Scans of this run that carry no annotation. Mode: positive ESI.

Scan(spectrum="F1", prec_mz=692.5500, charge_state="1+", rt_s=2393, productMz=[184.0454, 185.0323, 186.0333, 451.3417, 452.3373, 551.5284], rel=[100, 25, 12, 3, 3, 5])

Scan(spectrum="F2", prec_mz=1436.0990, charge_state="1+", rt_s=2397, productMz=[690.5798, 704.5878, 716.5866, 720.5709, 746.6045, 760.6093, 873.6471, 929.7421, 1377.1123], rel=[85, 15, 9, 7, 100, 16, 5, 10, 5])

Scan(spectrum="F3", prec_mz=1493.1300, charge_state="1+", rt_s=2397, productMz=[720.6621, 721.6223, 732.6110, 733.6332, 734.6974, 735.6773, 746.6206, 747.6351, 748.7325, 758.7469, 759.6644, 760.6242, 761.6418, 772.6981, 773.7461, 786.6862, 929.7542, 930.7654, 1434.1899], rel=[3, 3, 2, 4, 6, 2, 100, 97, 2, 3, 5, 16, 16, 5, 4, 2, 5, 7, 6])

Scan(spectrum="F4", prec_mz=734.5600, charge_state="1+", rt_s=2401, productMz=[184.0414, 185.0275, 186.0361], rel=[100, 30, 13])

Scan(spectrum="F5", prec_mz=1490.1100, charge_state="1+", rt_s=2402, productMz=[705.6743, 706.6363, 732.6251, 743.8356, 744.6945, 746.7048, 747.6621, 758.6612, 759.6034, 772.6891, 784.7307, 785.8129, 786.7842, 798.7445, 915.7629, 941.7792, 967.7607, 968.7958, 1431.2098], rel=[5, 9, 78, 3, 2, 14, 2, 100, 3, 16, 25, 13, 2, 4, 4, 4, 7, 5, 9])

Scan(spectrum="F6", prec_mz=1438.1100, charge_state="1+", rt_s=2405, productMz=[690.5748, 691.6055, 692.6020, 704.6491, 705.7527, 706.6283, 716.6060, 717.6299, 718.6656, 720.6895, 721.6811, 722.6155, 732.6158, 733.6655, 734.6019, 746.6406, 747.6315, 748.6036, 760.6943, 761.7186, 762.6196, 874.7180, 875.7338, 903.8923, 904.8375, 915.7858, 916.7273, 929.7448, 930.7478, 931.8003, 1379.1553], rel=[60, 85, 63, 6, 19, 21, 3, 9, 6, 8, 7, 2, 26, 9, 3, 71, 100, 60, 10, 9, 9, 4, 4, 2, 2, 4, 6, 3, 7, 3, 17])

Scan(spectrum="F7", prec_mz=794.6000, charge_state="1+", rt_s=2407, productMz=[184.0037, 184.9982, 186.0195, 611.5373, 625.6403, 651.5728, 652.6082, 653.5745, 654.2391, 735.5385], rel=[100, 22, 7, 6, 2, 7, 12, 97, 3, 22])

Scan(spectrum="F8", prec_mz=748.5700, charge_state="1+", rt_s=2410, productMz=[184.0358, 185.0153, 186.0210, 359.2593, 364.2423, 385.3192, 388.2808, 390.2718, 730.5505], rel=[100, 31, 11, 7, 4, 3, 4, 26, 5])

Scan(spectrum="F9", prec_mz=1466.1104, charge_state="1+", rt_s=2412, productMz=[707.6037, 718.6050, 719.8669, 720.5914, 732.6787, 733.6360, 734.5660, 746.6083, 747.6212, 748.5764, 760.6259, 903.6997, 929.7230, 1407.0089], rel=[3, 2, 5, 86, 3, 6, 17, 100, 5, 5, 16, 6, 6, 8])

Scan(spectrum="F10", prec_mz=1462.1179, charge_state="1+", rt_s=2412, productMz=[690.5880, 704.6153, 716.6111, 730.6061, 742.7343, 746.6296, 760.6034, 772.6870, 786.7637, 873.6747, 899.7435, 929.7522, 942.8054, 955.8522, 1403.2871], rel=[39, 8, 94, 13, 3, 100, 14, 51, 7, 3, 3, 10, 2, 3, 10])

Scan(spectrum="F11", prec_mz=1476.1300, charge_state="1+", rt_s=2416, productMz=[690.5717, 691.5872, 692.5854, 693.5808, 704.6558, 705.6484, 706.6439, 716.5953, 717.5886, 718.6196, 730.6284, 731.6610, 732.7119, 743.3815, 744.6887, 746.5936, 758.6327, 759.6617, 760.7105, 772.6646, 773.6694, 784.6539, 785.6759, 786.6244, 798.6135, 799.7401, 800.7850, 874.8414, 875.7124, 941.7463, 942.7854, 956.9960, 967.7175, 968.7991, 969.8173, 1417.1315], rel=[48, 69, 94, 5, 10, 8, 7, 20, 24, 43, 29, 4, 5, 5, 5, 11, 30, 32, 19, 9, 9, 98, 100, 54, 19, 15, 7, 4, 7, 5, 7, 4, 11, 4, 5, 11])

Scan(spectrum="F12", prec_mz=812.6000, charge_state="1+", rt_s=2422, productMz=[184.0556, 185.0402, 186.0332, 529.3154, 627.6136, 671.5863, 753.5671, 769.5471, 794.7003, 812.6033], rel=[100, 24, 6, 3, 22, 5, 21, 4, 3, 7])

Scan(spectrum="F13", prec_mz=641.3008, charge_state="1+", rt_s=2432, productMz=[249.2989, 267.2286, 283.1871, 339.9736, 529.3933, 570.6234, 571.5271, 584.4189, 585.4319, 622.7025, 623.6740, 624.2896], rel=[4, 82, 5, 23, 5, 9, 2, 3, 45, 5, 22, 100])

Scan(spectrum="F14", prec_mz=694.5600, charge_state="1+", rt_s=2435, productMz=[184.0732, 185.0769, 186.0777], rel=[100, 28, 12])

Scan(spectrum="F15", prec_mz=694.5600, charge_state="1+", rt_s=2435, productMz=[184.0399, 185.0362, 186.0421, 637.6201, 638.4904], rel=[100, 35, 16, 2, 8])

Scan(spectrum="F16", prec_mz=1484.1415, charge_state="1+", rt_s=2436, productMz=[690.6500, 691.5924, 692.5769, 693.5457, 706.6929, 716.6573, 717.5537, 718.6918, 766.5811, 767.6345, 768.6949, 792.6099, 793.6168, 794.6287, 806.7322, 875.7117, 975.7633, 1425.1183], rel=[3, 5, 78, 3, 9, 5, 5, 14, 13, 5, 5, 100, 15, 10, 14, 5, 7, 6])

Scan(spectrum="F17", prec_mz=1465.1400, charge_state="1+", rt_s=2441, productMz=[692.6385, 693.6089, 706.6593, 707.6842, 716.6610, 717.6147, 718.6597, 719.5814, 732.6380, 733.6595, 746.6732, 747.6263, 748.5916, 749.7202, 758.7497, 759.7098, 760.7464, 761.6654, 772.6190, 773.6044, 774.2183, 786.6520, 787.7197, 832.6324, 857.7878, 858.7520, 875.8770, 897.7501, 929.8822, 930.7992, 955.7244, 956.7618, 1405.4425, 1406.1915], rel=[100, 74, 16, 14, 3, 9, 51, 46, 14, 17, 31, 40, 17, 5, 3, 4, 7, 5, 61, 77, 3, 9, 14, 3, 2, 2, 3, 2, 4, 2, 8, 14, 3, 16])

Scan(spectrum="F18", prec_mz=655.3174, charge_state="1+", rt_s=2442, productMz=[263.2353, 281.2513, 339.9915, 509.5125, 531.5414, 599.4434, 636.7478, 638.2231, 638.9251], rel=[7, 91, 25, 13, 6, 4, 3, 100, 3])

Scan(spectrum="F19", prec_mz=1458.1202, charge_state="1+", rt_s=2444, productMz=[690.6231, 691.6685, 692.6288, 693.6696, 706.6763, 716.6290, 742.6400, 766.6318, 767.6340, 768.7545, 780.6609, 875.7220, 949.7600, 1399.1356], rel=[3, 5, 100, 3, 8, 7, 8, 76, 7, 5, 14, 5, 9, 6])

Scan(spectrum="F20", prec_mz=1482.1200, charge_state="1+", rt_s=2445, productMz=[526.4713, 690.6703, 692.6944, 704.5140, 716.5950, 717.3282, 730.6021, 766.6078, 767.3774, 780.7098, 790.6565, 792.7131, 806.6785, 873.6366, 899.7264, 949.7600, 1423.1123], rel=[3, 25, 13, 3, 74, 3, 12, 100, 5, 10, 12, 58, 7, 3, 4, 8, 9])

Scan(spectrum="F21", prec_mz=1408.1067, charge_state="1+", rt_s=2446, productMz=[690.5872, 691.6781, 692.5920, 704.7094, 706.5875, 716.5697, 717.5981, 718.5861, 730.5734, 732.7161, 875.6499, 899.6368, 1349.2698], rel=[10, 4, 100, 2, 9, 68, 6, 19, 9, 3, 4, 7, 6])

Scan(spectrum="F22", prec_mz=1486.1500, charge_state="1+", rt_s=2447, productMz=[692.5767, 693.5850, 694.6075, 695.5632, 707.7072, 708.5981, 717.6454, 718.6434, 719.6235, 720.5494, 733.6184, 734.6507, 740.6199, 742.6826, 766.6650, 767.7222, 768.6180, 769.6692, 780.6559, 781.5111, 782.6926, 792.6283, 793.6451, 794.6621, 806.7406, 807.6904, 808.6779, 876.7041, 877.7294, 903.8060, 950.6696, 951.6431, 975.6864, 976.9680, 977.7810, 1427.2195], rel=[52, 83, 48, 4, 13, 4, 8, 18, 37, 46, 4, 7, 4, 5, 42, 27, 31, 5, 10, 8, 8, 53, 100, 91, 6, 13, 17, 9, 6, 6, 4, 4, 4, 7, 11, 12])

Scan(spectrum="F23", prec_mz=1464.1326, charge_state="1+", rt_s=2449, productMz=[692.6099, 693.7493, 706.7072, 716.6036, 717.7153, 718.6174, 732.5554, 746.6184, 747.6251, 748.6763, 760.6575, 772.6265, 786.6849, 857.7960, 875.7393, 929.7053, 955.7504, 1405.2218], rel=[100, 3, 16, 8, 13, 37, 14, 31, 16, 9, 5, 79, 9, 2, 5, 3, 11, 8])

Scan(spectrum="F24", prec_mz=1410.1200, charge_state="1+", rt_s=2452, productMz=[690.6667, 692.6007, 693.6221, 694.5974, 706.6847, 707.6190, 716.5796, 717.6362, 718.6348, 719.6271, 720.6688, 731.6383, 732.6700, 842.5895, 875.6874, 900.7972, 901.6898, 1351.1361], rel=[3, 93, 26, 17, 14, 3, 8, 17, 100, 4, 3, 3, 16, 3, 9, 2, 8, 9])

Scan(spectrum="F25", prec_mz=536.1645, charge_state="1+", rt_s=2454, productMz=[91.0574, 149.0449, 167.0554, 221.0845, 223.0634, 225.0428, 239.0951, 264.2685, 281.0511, 299.0617, 326.9650, 341.0178, 344.9765, 359.0285, 415.0363], rel=[2, 45, 14, 10, 10, 3, 5, 5, 64, 100, 3, 8, 26, 16, 35])

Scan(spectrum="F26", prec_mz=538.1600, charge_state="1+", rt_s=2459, productMz=[91.0576, 149.0448, 150.0434, 151.0415, 167.0554, 168.0551, 169.0520, 221.0844, 222.0848, 223.0654, 224.0642, 225.0589, 239.0954, 241.0919, 264.2693, 265.2723, 281.0511, 282.0516, 283.0482, 299.0616, 300.0623, 301.0588, 328.9625, 341.0180, 342.0166, 343.0148, 344.9754, 345.9764, 346.9737, 357.0643, 359.0279, 360.0299, 361.0267, 415.0370, 416.0367, 417.0345], rel=[5, 78, 10, 20, 25, 5, 8, 14, 4, 11, 4, 5, 8, 4, 7, 7, 58, 32, 62, 94, 50, 100, 4, 4, 3, 9, 15, 13, 38, 3, 10, 7, 18, 10, 16, 62])

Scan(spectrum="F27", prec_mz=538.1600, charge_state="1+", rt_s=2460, productMz=[281.0561, 282.0626, 283.0710, 504.1706, 505.1645, 520.1204, 521.1769], rel=[12, 8, 13, 11, 44, 40, 100])

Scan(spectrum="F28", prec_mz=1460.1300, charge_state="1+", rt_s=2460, productMz=[692.6165, 693.6024, 694.6179, 706.6315, 707.6346, 708.6284, 716.6897, 717.6878, 718.6608, 732.6766, 742.6088, 743.6521, 744.7061, 766.6438, 767.6396, 768.6263, 780.7925, 781.7061, 782.6118, 875.7565, 876.7574, 949.8109, 950.7112, 951.7413, 1401.1603], rel=[76, 100, 52, 9, 12, 6, 6, 3, 20, 4, 11, 5, 16, 38, 77, 64, 5, 14, 9, 4, 5, 4, 13, 11, 12])

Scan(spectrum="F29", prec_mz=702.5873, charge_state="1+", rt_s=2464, productMz=[133.0422, 156.8845, 164.9002, 184.0733, 201.1911, 222.0387, 249.1238, 268.0944, 284.2951, 335.3939, 417.4715, 432.4125, 522.5226], rel=[6, 6, 6, 100, 6, 6, 7, 5, 13, 6, 6, 8, 59])

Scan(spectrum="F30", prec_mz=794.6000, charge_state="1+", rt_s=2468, productMz=[184.0331, 185.0361, 186.0328, 526.3860, 527.3979, 553.3756, 611.5284, 653.6036, 735.5701], rel=[100, 20, 4, 2, 4, 2, 3, 5, 12])

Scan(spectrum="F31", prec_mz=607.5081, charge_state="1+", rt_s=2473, productMz=[277.2263, 279.2316, 495.2827, 551.3470, 552.2832, 589.5272], rel=[2, 46, 12, 100, 3, 6])

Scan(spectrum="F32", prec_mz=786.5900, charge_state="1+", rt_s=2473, productMz=[184.0081, 185.0154, 185.9976, 645.5408, 727.5060, 743.4830], rel=[100, 21, 7, 3, 3, 19])

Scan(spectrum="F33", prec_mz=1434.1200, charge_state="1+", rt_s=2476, productMz=[692.6346, 716.6360, 717.7267, 718.6410, 730.6436, 732.6429, 742.6173, 899.6827, 901.7947, 1375.2058], rel=[10, 54, 11, 100, 9, 10, 6, 6, 4, 4])

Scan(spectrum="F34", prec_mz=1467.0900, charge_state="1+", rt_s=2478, productMz=[682.4330, 691.7386, 692.5863, 693.6279, 694.6946, 695.6760, 707.5501, 708.5863, 718.6986, 719.6416, 720.5775, 721.6718, 732.8038, 733.7264, 734.6998, 735.6936, 742.5197, 746.6431, 747.7235, 748.6244, 749.6501, 760.5318, 761.6696, 762.7034, 765.9904, 773.7310, 774.8022, 775.7991, 788.9500, 931.7634, 934.9109, 939.9320, 956.6880, 1283.3878, 1408.1847, 1420.8352], rel=[5, 4, 16, 17, 44, 5, 10, 10, 32, 49, 100, 56, 8, 36, 7, 16, 7, 32, 79, 38, 21, 18, 22, 9, 7, 27, 6, 19, 8, 13, 4, 6, 10, 14, 18, 4])

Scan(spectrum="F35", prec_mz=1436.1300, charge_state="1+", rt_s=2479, productMz=[692.6024, 716.6281, 717.6774, 718.6211, 719.6331, 720.7004, 732.6358, 744.6564, 746.7419, 901.7798, 1377.1470], rel=[9, 5, 8, 100, 16, 8, 12, 12, 2, 7, 7])

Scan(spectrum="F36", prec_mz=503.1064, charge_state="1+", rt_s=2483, productMz=[91.0575, 149.0448, 167.0553, 221.0843, 225.0430, 239.0952, 264.2680, 281.0509, 299.0615, 326.9653, 341.0174, 344.9762, 359.0278, 415.0362], rel=[6, 97, 31, 22, 2, 14, 3, 58, 100, 8, 12, 59, 22, 35])

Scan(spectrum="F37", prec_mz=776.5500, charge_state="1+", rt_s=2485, productMz=[184.0500, 385.2842, 386.2948, 387.2991, 390.2943, 391.2835, 392.2973, 591.5994, 635.5708, 758.6108], rel=[3, 19, 35, 25, 68, 100, 52, 6, 10, 27])

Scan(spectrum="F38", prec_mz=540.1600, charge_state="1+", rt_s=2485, productMz=[148.1071, 149.0444, 150.0454, 151.0415, 167.0549, 169.0522, 221.0858, 223.0819, 254.9963, 256.2645, 259.2887, 265.1839, 266.2850, 281.0514, 282.0530, 283.0482, 284.0484, 284.2952, 285.0468, 299.0634, 300.0622, 301.0585, 302.0587, 303.0557, 330.9550, 346.9732, 347.9729, 348.9715, 361.0273, 368.9677, 417.0346, 418.0356, 419.0325, 426.1760, 504.8038, 522.5247], rel=[7, 49, 12, 39, 13, 10, 6, 9, 6, 7, 6, 6, 14, 16, 13, 62, 17, 27, 25, 21, 29, 100, 30, 50, 6, 31, 7, 22, 13, 6, 19, 19, 55, 6, 6, 47])

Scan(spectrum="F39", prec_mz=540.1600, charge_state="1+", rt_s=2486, productMz=[281.1067, 282.0185, 283.0327, 284.1086, 285.0405, 506.1802, 507.1316, 522.4882, 523.1719], rel=[2, 3, 10, 6, 6, 2, 41, 43, 100])

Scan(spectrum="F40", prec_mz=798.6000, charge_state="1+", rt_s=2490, productMz=[184.0360, 185.0255, 657.6100, 754.5463, 755.5671], rel=[100, 6, 4, 11, 11])

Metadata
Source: Homo sapiens
Mass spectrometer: LTQ Orbitrap Velos
Preparation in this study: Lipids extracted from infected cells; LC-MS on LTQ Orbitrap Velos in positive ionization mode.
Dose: MOI 5
Strain: 2B4
Time: 48 h post-infection
Method: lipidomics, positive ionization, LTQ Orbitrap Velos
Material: cells
Treatment: icSARS-CoV delta ORF6 mutant infection
Title: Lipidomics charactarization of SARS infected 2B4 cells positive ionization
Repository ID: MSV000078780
